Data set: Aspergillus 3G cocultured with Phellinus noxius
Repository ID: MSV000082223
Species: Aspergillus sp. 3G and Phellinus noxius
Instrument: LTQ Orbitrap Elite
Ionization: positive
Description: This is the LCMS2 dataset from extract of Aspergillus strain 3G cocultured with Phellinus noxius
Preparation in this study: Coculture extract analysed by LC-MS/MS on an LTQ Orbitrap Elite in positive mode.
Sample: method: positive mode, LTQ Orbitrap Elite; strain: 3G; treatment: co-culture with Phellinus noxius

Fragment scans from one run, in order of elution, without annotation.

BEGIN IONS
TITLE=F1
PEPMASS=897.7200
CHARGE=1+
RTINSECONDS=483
319.2242 8
321.2398 7
577.5183 4
595.4722 7
597.4877 15
599.5010 15
613.4797 13
614.4838 8
615.4953 36
617.4540 58
618.4568 10
619.4695 100
620.4727 16
639.4957 5
640.4993 15
641.5108 87
642.5142 7
END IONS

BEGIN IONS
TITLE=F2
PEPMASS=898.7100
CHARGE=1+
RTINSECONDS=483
319.2239 5
321.2394 7
577.5182 3
595.4715 8
597.4868 14
598.4905 4
599.5002 13
600.5039 4
613.4794 10
614.4827 4
615.4945 32
616.4985 7
617.4531 59
618.4567 21
619.4686 100
620.4721 36
640.4979 4
641.5098 81
642.5134 21
END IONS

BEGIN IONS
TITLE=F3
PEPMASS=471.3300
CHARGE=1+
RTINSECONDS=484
171.0049 4
189.0153 12
190.0188 5
329.1715 54
330.1748 100
331.1773 9
471.3340 15
END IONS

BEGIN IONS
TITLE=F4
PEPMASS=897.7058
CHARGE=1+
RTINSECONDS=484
319.2241 4
321.2395 5
595.4719 8
597.4872 14
599.5002 10
613.4797 8
614.4837 3
615.4948 25
616.4982 3
617.4533 60
618.4569 17
619.4688 100
620.4723 29
640.4991 4
641.5100 62
642.5137 10
END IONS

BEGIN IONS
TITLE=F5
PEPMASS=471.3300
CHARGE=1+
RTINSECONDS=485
171.0046 4
189.0152 11
190.0186 5
329.1713 53
330.1745 100
331.1773 7
471.3336 11
END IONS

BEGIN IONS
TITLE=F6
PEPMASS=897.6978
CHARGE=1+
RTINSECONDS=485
319.2243 4
321.2395 5
595.4719 8
597.4874 13
598.4909 5
599.5005 9
600.5046 3
613.4799 8
614.4838 5
615.4949 21
616.4988 6
617.4534 59
618.4570 24
619.4689 100
620.4725 43
640.4988 8
641.5101 54
642.5142 17
END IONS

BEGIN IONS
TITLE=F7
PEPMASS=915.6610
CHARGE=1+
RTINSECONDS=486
335.2188 17
336.2224 15
337.2335 24
619.4724 9
629.4747 14
630.4785 35
631.4866 90
632.4943 10
635.4653 66
636.4712 17
637.4791 38
657.5035 12
658.5090 38
659.5189 100
660.5258 13
743.5057 15
744.5069 10
787.6448 9
827.5610 22
828.5609 11
897.5974 16
898.6026 9
END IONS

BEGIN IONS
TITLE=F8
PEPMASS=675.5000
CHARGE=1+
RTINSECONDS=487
335.2187 7
336.2222 5
337.2343 2
376.2533 1
391.2452 4
392.2482 4
393.2599 1
533.3801 2
534.3839 5
548.4010 1
559.3956 3
560.3997 13
573.4113 2
574.4150 12
575.4181 1
590.4098 2
615.4594 2
618.4779 5
629.4742 15
631.4901 1
656.4937 7
675.5069 100
END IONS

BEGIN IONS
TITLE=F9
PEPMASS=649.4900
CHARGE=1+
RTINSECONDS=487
335.2189 7
336.2224 6
391.2449 4
392.2483 4
507.3648 1
508.3685 5
522.3845 1
533.3805 3
534.3840 15
535.3895 1
547.3965 2
548.3997 10
549.4022 1
564.3944 2
602.4832 1
630.4780 5
649.4921 100
END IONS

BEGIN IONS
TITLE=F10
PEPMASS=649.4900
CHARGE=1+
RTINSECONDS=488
335.2190 9
336.2223 8
391.2451 4
392.2485 6
507.3650 4
508.3687 12
521.3811 1
522.3846 2
533.3807 4
534.3842 16
547.3967 2
548.3998 11
564.3943 2
602.4840 1
630.4783 5
649.4921 100
END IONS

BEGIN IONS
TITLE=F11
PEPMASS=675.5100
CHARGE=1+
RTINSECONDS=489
319.2240 2
320.2272 2
335.2189 23
336.2222 19
337.2326 3
377.2666 2
391.2449 9
392.2485 9
393.2582 2
394.2636 2
533.3806 5
534.3840 16
535.3880 2
544.3622 3
548.3997 4
560.3999 5
574.4153 7
615.4584 4
618.4778 10
629.4745 15
656.4939 8
675.5112 100
END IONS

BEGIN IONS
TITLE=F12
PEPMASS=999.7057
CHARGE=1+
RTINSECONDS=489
671.4857 11
686.4691 7
687.4815 11
717.4545 11
758.4891 7
828.5945 7
852.5685 13
869.5767 16
870.5793 45
871.5912 19
872.5915 8
882.6150 13
884.5965 10
894.6146 15
911.6202 15
912.6254 100
913.6298 26
940.6549 7
964.6924 8
981.6951 13
982.7017 50
983.7094 15
END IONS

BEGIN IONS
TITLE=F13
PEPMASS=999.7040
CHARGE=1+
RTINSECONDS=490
671.4877 11
687.4804 15
717.4543 13
757.4863 13
827.5915 15
851.5624 12
852.5709 11
869.5731 65
870.5778 33
871.5911 14
881.6086 17
882.6100 11
883.5919 12
893.6077 13
894.6138 17
899.6157 11
911.6202 90
912.6245 100
925.6367 10
939.6470 11
981.6970 69
982.7016 48
END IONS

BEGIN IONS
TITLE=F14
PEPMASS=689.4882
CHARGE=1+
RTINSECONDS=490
335.2188 10
377.2294 3
433.2556 18
561.3752 10
601.3861 14
613.4794 4
629.4741 100
641.5112 6
671.4693 4
689.4977 8
END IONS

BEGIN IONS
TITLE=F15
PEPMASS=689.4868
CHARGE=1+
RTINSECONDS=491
335.2189 8
377.2291 4
433.2556 13
560.3835 3
561.3752 6
601.3868 17
613.4801 4
629.4746 100
641.5114 6
671.4676 4
END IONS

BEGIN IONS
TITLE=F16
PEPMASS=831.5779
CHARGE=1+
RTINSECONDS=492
552.2736 38
553.2809 100
554.2845 12
575.3557 4
629.4753 5
END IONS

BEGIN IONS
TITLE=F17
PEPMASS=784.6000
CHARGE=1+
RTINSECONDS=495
695.5227 11
696.5255 100
697.5284 50
709.5568 6
784.6014 8
END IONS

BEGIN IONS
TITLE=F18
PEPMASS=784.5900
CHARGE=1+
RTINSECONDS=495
695.5223 11
696.5251 100
697.5281 44
709.5562 6
724.5013 3
784.6012 9
END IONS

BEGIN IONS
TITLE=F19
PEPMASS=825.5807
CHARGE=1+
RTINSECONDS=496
335.2190 13
513.3549 16
529.3502 6
545.3445 36
546.3483 3
597.4493 3
653.4747 100
654.4781 13
655.4537 3
656.4611 9
685.4649 7
695.4871 4
696.4935 9
699.4795 3
713.4956 4
725.4957 7
737.4958 32
738.4999 9
807.5743 29
808.5788 15
END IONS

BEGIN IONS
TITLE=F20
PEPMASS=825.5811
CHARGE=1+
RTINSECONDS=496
335.2192 12
513.3553 15
529.3503 6
545.3447 34
572.3679 3
628.4672 4
653.4752 100
654.4796 6
655.4527 6
656.4622 19
685.4656 9
695.4865 7
696.4937 13
713.4966 5
725.4962 8
737.4962 64
751.5114 3
807.5745 52
808.5817 10
END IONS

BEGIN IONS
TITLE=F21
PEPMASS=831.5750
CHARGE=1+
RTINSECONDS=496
552.2739 39
553.2812 100
554.2847 9
END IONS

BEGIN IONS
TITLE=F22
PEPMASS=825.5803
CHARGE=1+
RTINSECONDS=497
335.2188 15
513.3550 16
514.3582 6
529.3492 7
530.3534 3
545.3439 38
546.3474 15
653.4744 100
654.4779 58
657.4652 5
686.4673 3
696.4901 8
697.4958 13
714.4988 5
726.4995 4
738.4989 16
808.5769 21
809.5851 4
END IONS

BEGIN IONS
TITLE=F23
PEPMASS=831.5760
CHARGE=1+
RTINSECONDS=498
552.2734 34
553.2802 100
554.2839 30
END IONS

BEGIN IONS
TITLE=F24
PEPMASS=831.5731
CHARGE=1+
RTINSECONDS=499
552.2742 35
553.2811 100
554.2846 28
END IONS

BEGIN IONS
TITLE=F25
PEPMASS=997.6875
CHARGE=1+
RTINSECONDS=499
653.4768 10
669.4711 8
685.4637 13
796.5826 8
807.5720 7
811.5677 12
825.5845 66
835.5748 7
837.5928 10
851.5975 13
853.5796 36
867.5771 10
869.5755 15
879.5950 50
881.6091 10
891.5929 7
897.6046 15
909.6049 100
923.6226 10
937.6345 10
951.6514 8
979.6827 54
END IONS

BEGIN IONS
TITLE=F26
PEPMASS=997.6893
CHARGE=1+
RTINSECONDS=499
685.4642 7
737.4949 10
765.4879 7
796.5825 7
807.5733 10
809.5125 7
811.5675 8
825.5840 60
835.5681 12
837.5863 16
851.5988 11
853.5786 37
867.5843 6
869.5739 9
879.5939 36
881.6079 7
891.5938 7
897.6045 11
909.6036 100
937.6382 5
961.6719 6
979.6816 39
END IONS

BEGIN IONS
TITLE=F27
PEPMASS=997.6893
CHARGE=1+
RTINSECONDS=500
669.4675 15
685.4613 19
686.4669 14
715.4341 13
812.5696 14
825.5844 24
826.5879 71
852.6000 17
854.5821 34
869.5814 16
870.5796 20
871.5892 13
880.5975 60
898.6096 15
909.5997 18
910.6076 100
911.6143 17
938.6371 14
952.6547 13
979.6807 17
980.6853 83
981.6948 16
END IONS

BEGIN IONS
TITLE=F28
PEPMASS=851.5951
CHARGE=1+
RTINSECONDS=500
335.2191 7
539.3708 36
555.3679 7
571.3600 50
572.3641 4
598.3827 4
637.4821 4
653.4745 100
654.4784 12
667.4540 4
681.4694 6
682.4771 23
683.4825 4
711.4797 8
721.5014 6
722.5089 14
739.5107 5
751.5112 8
763.5111 84
764.5152 12
833.5892 54
834.5955 20
END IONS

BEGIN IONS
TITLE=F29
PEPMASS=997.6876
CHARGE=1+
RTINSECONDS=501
671.4858 16
685.4631 20
825.5849 24
826.5887 81
827.5928 29
838.5936 17
852.6009 17
853.5924 18
854.5838 39
855.5922 20
869.5805 35
870.5814 17
871.5894 21
880.5992 55
881.6050 29
898.6107 16
909.5994 16
910.6087 100
911.6150 74
939.6517 23
980.6874 81
981.6954 58
END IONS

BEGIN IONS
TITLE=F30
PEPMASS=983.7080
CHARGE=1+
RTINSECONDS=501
653.4750 52
654.4791 21
655.4885 28
669.4703 26
670.4737 19
671.4847 100
672.4893 27
673.5007 16
685.4633 32
686.4677 14
687.4798 30
701.4577 20
702.4637 15
703.4742 73
704.4776 18
853.6023 14
855.5845 12
857.5949 11
883.6243 15
896.6277 15
965.6998 30
966.7073 45
END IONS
